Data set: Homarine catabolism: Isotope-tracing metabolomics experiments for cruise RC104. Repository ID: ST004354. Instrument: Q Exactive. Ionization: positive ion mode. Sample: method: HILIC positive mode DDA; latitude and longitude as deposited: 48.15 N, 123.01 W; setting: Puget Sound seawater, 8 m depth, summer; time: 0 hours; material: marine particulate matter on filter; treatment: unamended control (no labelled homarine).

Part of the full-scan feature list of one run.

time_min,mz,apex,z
6.71,119.1261,1.0e4,-
6.73,175.1076,6.6e3,-
6.76,165.0757,1.1e4,-
6.78,98.0716,1.2e4,-
6.78,212.0326,9.9e3,-
6.78,174.1852,7.6e3,-
6.86,188.0916,4.3e4,-
6.86,131.1624,7.6e3,-
6.86,330.2635,7.3e3,-
6.86,88.0220,7.1e3,-
6.86,130.9665,6.9e3,-
6.88,94.5458,2.6e4,-
6.88,330.2131,7.5e3,-
6.88,165.0638,7.2e3,-
6.90,109.1014,1.0e4,-
6.93,95.0495,1.2e4,-
6.93,226.2104,8.5e3,-
6.95,199.1076,1.1e4,-
6.95,234.9176,7.5e3,-
6.98,84.0579,2.6e4,-
7.00,159.0276,3.0e4,-
7.00,138.0427,1.2e4,-
7.02,175.0016,7.0e3,-
7.02,212.0738,6.7e3,-
7.05,150.0773,2.3e4,-
7.05,162.1122,1.7e4,-
7.05,157.0832,7.9e3,-
7.07,99.0557,2.3e4,-
7.10,340.2591,3.9e4,-
7.10,223.0338,6.9e3,-
7.12,227.1023,1.2e4,-
7.12,242.2224,9.0e3,-
7.12,139.0726,8.1e3,-
7.12,181.0970,6.8e3,-
7.14,94.5460,2.9e4,-
7.14,453.3431,2.1e4,-
7.14,201.0522,2.1e4,-
7.14,114.1046,1.0e4,-
7.14,232.9629,1.0e4,-
7.14,250.0796,8.7e3,-
7.14,84.0813,7.2e3,-
7.17,228.0976,3.6e4,-
7.17,140.0106,8.5e3,-
7.17,151.0115,7.9e3,-
7.17,106.9718,7.9e3,-
7.17,120.1020,7.5e3,-
7.17,126.1026,7.2e3,-
7.17,60.0580,6.8e3,-
7.19,162.1123,3.0e4,-
7.19,84.0579,2.7e4,-
7.19,341.2624,7.6e3,-
7.19,566.4269,6.9e3,-
7.22,78.9563,2.0e4,-
7.22,117.0660,1.0e4,-
7.22,165.0636,8.5e3,-
7.22,304.2843,7.6e3,-
7.24,196.0637,1.3e4,-
7.24,271.9965,1.0e4,-
7.24,256.0587,9.6e3,-
7.26,109.0763,3.3e4,-
7.26,275.1599,1.6e4,-
7.26,148.0966,1.4e4,-
7.26,168.9459,1.2e4,-
7.26,157.0284,9.9e3,-
7.26,153.0505,8.5e3,-
7.26,188.0267,7.6e3,-
7.26,148.0344,6.9e3,-
7.29,162.1123,3.5e4,-
7.31,210.1123,1.7e4,-
7.31,226.9363,1.4e4,-
7.31,95.0493,1.2e4,-
7.31,150.1124,1.2e4,-
7.31,222.1123,9.3e3,-
7.33,82.0143,1.9e4,-
7.33,338.1599,6.8e3,-
7.36,361.1601,1.5e4,-
7.36,229.1215,1.4e4,-
7.36,197.0920,1.4e4,-
7.36,231.9289,1.1e4,-
7.36,77.0733,1.0e4,-
7.36,196.0803,1.0e4,-
7.36,104.1073,9.7e3,-
7.36,226.1035,9.6e3,-
7.36,251.1023,8.9e3,-
7.36,165.0636,8.4e3,-
7.36,212.0739,7.5e3,-
7.38,144.9274,4.4e4,-
7.38,283.1285,2.5e4,-
7.38,228.1229,2.3e4,-
7.38,151.1440,2.1e4,-
7.38,88.1126,9.3e3,-
7.38,268.1541,7.2e3,-
7.41,94.5460,3.9e4,-
7.41,291.1910,2.6e4,-
7.41,95.0494,1.3e4,-
7.41,286.1412,1.1e4,-
7.41,159.0302,8.6e3,-
7.41,270.1207,7.7e3,-
7.41,234.0561,6.9e3,-
7.43,148.0392,1.1e4,-
7.43,313.1753,1.0e4,-
7.43,103.9559,7.3e3,-
7.45,155.1177,8.1e3,-
7.48,134.0324,1.1e4,-
7.48,113.0478,7.5e3,-
7.50,195.1223,9.5e3,-
7.50,102.1281,7.9e3,-
7.50,261.9459,7.4e3,-
7.52,158.0949,9.4e3,-
7.54,193.1546,8.3e3,-
7.54,112.0620,8.2e3,-
7.57,244.1112,1.2e4,-
7.57,164.9812,8.1e3,-
7.57,240.2319,7.4e3,-
7.57,493.3268,7.1e3,-
7.59,202.9178,1.7e4,-
7.59,128.1069,6.6e3,-
7.61,384.4025,1.7e4,-
7.61,206.0249,1.7e4,-
7.61,267.9762,7.2e3,-
7.61,229.1908,6.7e3,-
7.64,213.1595,1.2e4,-
7.64,114.0551,9.1e3,-
7.64,111.0668,7.8e3,-
7.64,132.0655,7.2e3,-
7.66,161.0920,2.1e4,-
7.66,162.9289,1.4e4,-
7.66,216.0936,1.1e4,-
7.66,215.0888,1.1e4,-
7.66,239.9638,8.2e3,-
7.66,115.0593,7.8e3,-
7.66,195.1227,7.6e3,-
7.66,355.3679,7.5e3,-
7.66,84.0119,7.4e3,-
7.66,320.2176,7.3e3,-
7.68,137.0266,1.7e4,-
7.68,116.0020,1.3e4,-
7.68,60.0581,1.1e4,-
7.68,93.0218,7.6e3,-
7.68,103.0506,6.6e3,-
7.71,103.0869,2.0e4,-
7.71,340.0284,1.2e4,-
7.71,192.1229,1.2e4,-
7.73,122.5472,3.4e4,-
7.73,189.1233,3.1e4,-
7.73,472.3011,8.5e3,-
7.73,317.0779,8.4e3,-
7.73,162.0759,8.0e3,-
7.73,184.1331,8.0e3,-
7.73,182.0844,7.7e3,-
7.73,314.9975,6.8e3,-
7.75,143.1542,1.4e4,-
7.75,226.1071,9.8e3,-
7.75,136.9461,8.5e3,-
7.78,486.3171,4.2e4,1
7.78,82.0143,4.1e4,-
7.78,531.3748,1.4e4,-
7.78,203.9555,1.2e4,-
7.78,121.9732,1.1e4,-
7.78,167.0494,9.5e3,-
7.80,257.1492,2.5e4,-
7.80,162.1122,2.2e4,-
7.80,118.2057,2.1e4,-
7.80,118.1772,1.5e4,-
7.80,296.0453,8.6e3,-
7.80,301.1390,8.5e3,-
7.80,98.0604,8.1e3,-
7.80,183.1603,7.6e3,-
7.82,118.1094,3.8e4,-
7.82,151.0352,2.5e4,-
7.82,118.1006,2.4e4,-
7.82,118.0720,2.1e4,-
7.82,116.1072,1.5e4,-
7.82,356.1910,1.3e4,-
7.82,239.1422,1.1e4,-
7.82,236.0735,8.2e3,-
7.84,170.9697,2.7e4,-
7.84,231.0283,2.5e4,-
7.84,140.0682,2.5e4,-
7.84,190.0895,2.1e4,-
7.84,145.9854,2.1e4,-
7.84,223.0963,1.7e4,-
7.84,118.1153,1.6e4,-
7.84,118.1065,1.2e4,-
7.84,190.0497,1.0e4,-
7.84,199.0925,9.6e3,-
7.84,167.1542,8.8e3,-
7.84,269.0102,8.5e3,-
7.87,62.9824,4.4e4,-
7.87,86.0969,4.3e4,-
7.87,117.7561,3.1e4,-
7.87,118.4184,2.9e4,-
7.87,166.0498,2.2e4,-
7.87,213.0923,1.0e4,-
7.89,191.1106,2.4e4,-
7.89,60.0581,1.8e4,-
7.89,229.9943,1.7e4,-
7.89,329.2795,1.6e4,-
7.89,102.0553,1.4e4,-
7.89,313.1430,8.3e3,-
